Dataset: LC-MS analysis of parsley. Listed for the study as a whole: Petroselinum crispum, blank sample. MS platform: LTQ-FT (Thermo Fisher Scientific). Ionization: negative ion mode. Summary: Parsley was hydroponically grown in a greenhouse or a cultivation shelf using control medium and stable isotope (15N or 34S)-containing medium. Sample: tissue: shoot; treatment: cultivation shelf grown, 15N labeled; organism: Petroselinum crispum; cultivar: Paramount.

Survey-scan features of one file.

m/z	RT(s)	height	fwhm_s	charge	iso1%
467.050	1984	3.5e4	18	1	14
669.262	1984	3.2e4	18	1	34
789.340	1986	5.3e4	14	1	40
753.246	1989	3.2e4	14	1	44
857.367	1989	2.5e4	18	1	44
623.183	1989	2.5e4	14	1	27
631.282	1989	2.2e4	16	1	36
447.115	1989	2.1e4	14	-	-
315.072	1991	5.6e4	14	1	14
595.261	1991	3.7e4	21	1	29
747.235	1996	3.2e4	19	1	35
877.298	1998	5.6e4	12	1	38
565.177	1998	5.4e4	16	1	22
863.319	1998	3.5e4	12	1	37
557.172	1998	2.5e4	16	1	22
855.314	1998	2.2e4	14	1	41
494.152	1998	2.2e4	14	-	-
639.196	2000	9.8e4	12	1	29
769.277	2000	6.4e4	12	1	32
881.329	2003	1.0e5	12	1	42
515.234	2005	3.1e4	28	-	-
657.207	2007	4.5e4	28	1	24
383.102	2007	2.7e4	28	1	18
541.250	2012	2.2e4	19	1	22
395.192	2014	3.4e4	15	1	14
425.166	2017	8.8e4	15	1	17
323.135	2017	2.5e4	22	1	14
379.161	2017	2.2e4	15	1	20
389.109	2017	2.2e4	17	1	22
829.335	2019	2.7e4	15	1	40
765.246	2019	2.3e4	17	1	34
387.093	2019	2.1e4	14	-	-
899.340	2021	9.0e4	23	1	42
405.177	2021	7.7e4	26	1	15
837.267	2021	3.9e4	14	1	33
583.188	2021	2.4e4	26	1	26
931.403	2023	9.3e4	14	1	42
481.229	2023	6.2e4	16	1	24
451.182	2023	5.2e4	26	1	21
869.329	2023	2.3e4	12	1	39
1061.337	2025	4.8e4	11	1	52
689.269	2025	3.2e4	12	1	36
615.250	2025	2.6e4	14	1	26
415.101	2026	5.5e4	14	1	19
895.308	2028	9.7e4	14	1	44
927.371	2028	8.0e4	12	1	41
653.175	2030	4.7e4	13	1	25
575.202	2030	2.1e4	13	-	-
579.157	2032	3.4e4	28	1	24
973.378	2032	2.8e4	11	-	-
905.282	2032	2.6e4	9	-	-
458.139	2032	2.2e4	26	-	-
781.278	2035	5.5e4	11	1	41
335.135	2035	4.2e4	27	1	14
833.235	2035	3.0e4	24	1	46
703.303	2037	6.1e4	16	1	33
403.138	2037	3.0e4	9	-	-
437.203	2037	2.8e4	9	1	21
653.139	2037	2.4e4	13	-	-
457.156	2037	2.4e4	21	-	-
929.314	2037	2.1e4	16	1	41
529.177	2039	4.1e4	21	1	21
471.208	2039	2.9e4	16	-	-
690.947	2039	2.1e4	24	-	-
755.262	2042	1.1e5	15	1	37
475.146	2042	2.6e4	18	-	-
519.136	2044	1.2e5	15	1	21
965.278	2044	5.1e4	17	1	45
285.062	2044	3.7e4	15	-	-
731.204	2044	3.1e4	20	1	45
523.167	2044	2.9e4	26	-	-
811.361	2044	2.6e4	15	1	50
235.119	2044	2.2e4	9	-	-
443.192	2044	2.1e4	25	-	-
539.198	2046	9.3e4	24	1	23
477.161	2046	3.6e4	26	1	27
923.304	2046	3.2e4	13	1	41
748.651	2046	2.9e4	39	-	-
614.173	2046	2.4e4	26	-	-
457.135	2048	1.0e5	28	-	-
904.281	2048	9.0e4	26	1	29
769.277	2048	4.1e4	26	-	-
825.303	2048	2.8e4	21	1	40
437.203	2048	2.8e4	19	-	-
413.156	2048	2.1e4	29	-	-
893.329	2048	2.1e4	15	-	-
430.157	2050	5.7e4	19	-	-
907.308	2050	3.0e4	15	-	-
435.187	2052	3.8e4	21	-	-
863.283	2052	3.1e4	12	-	-
614.184	2052	2.4e4	28	-	-
691.303	2052	2.1e4	21	1	41
447.139	2052	2.0e4	12	-	-
967.427	2054	3.4e4	43	-	-
1122.377	2054	2.8e4	39	-	-
1127.648	2054	2.7e4	41	-	-
455.177	2054	2.1e4	31	-	-
501.183	2056	1.1e5	31	1	20
849.361	2056	4.3e4	16	1	32
571.238	2056	3.8e4	18	1	19
